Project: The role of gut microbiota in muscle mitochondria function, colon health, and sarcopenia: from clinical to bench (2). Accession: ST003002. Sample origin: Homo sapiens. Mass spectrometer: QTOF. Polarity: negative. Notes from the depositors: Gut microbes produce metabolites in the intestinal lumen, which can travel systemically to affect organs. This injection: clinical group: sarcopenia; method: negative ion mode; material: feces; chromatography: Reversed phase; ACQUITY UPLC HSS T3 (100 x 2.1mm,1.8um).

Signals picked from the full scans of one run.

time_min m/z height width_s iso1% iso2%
8.69 552.201 3.2e3 4 33 -
8.69 905.561 2.6e3 3 45 -
8.69 255.232 1.5e3 5 - -
8.77 554.345 1.4e4 4 19 4
8.77 557.319 7.8e3 4 24 5
8.77 530.300 3.6e3 5 28 34
8.77 612.259 2.6e3 5 39 -
8.77 480.308 2.3e3 5 27 -
8.79 271.227 2.0e3 3 - -
8.81 257.211 1.3e3 36 - -
8.83 239.067 1.7e3 4 - -
8.85 247.170 1.5e3 3 - -
8.88 295.227 1.3e4 3 17 -
8.90 199.170 1.6e3 34 - -
8.95 209.949 2.2e3 14 - -
8.95 355.263 1.7e3 17 29 -
8.98 478.292 6.3e3 3 23 -
9.01 146.966 1.4e3 82 - -
9.03 436.282 2.7e3 3 21 -
9.04 271.227 3.4e3 3 20 -
9.08 580.360 3.3e3 5 29 -
9.08 583.334 2.7e3 4 28 -
9.08 556.316 1.3e3 5 31 33
9.08 638.274 1.3e3 5 38 -
9.10 297.243 2.0e3 3 19 -
9.13 379.247 2.2e3 4 24 -
9.13 375.289 3.6e3 3 29 -
9.23 297.243 2.1e3 8 - -
9.27 313.237 2.7e3 3 23 -
9.27 114.934 2.0e3 143 - -
9.27 132.900 1.7e3 5 - -
9.27 411.266 1.4e3 4 34 37
9.28 375.290 2.5e4 4 18 3
9.28 751.585 4.1e3 2 43 -
9.28 349.238 4.4e3 4 22 -
9.28 385.214 3.2e3 3 19 28
9.30 462.297 1.8e3 4 24 -
9.57 199.170 9.7e3 3 13 -
9.58 205.159 1.9e3 4 - -
9.64 295.227 3.6e3 5 19 -
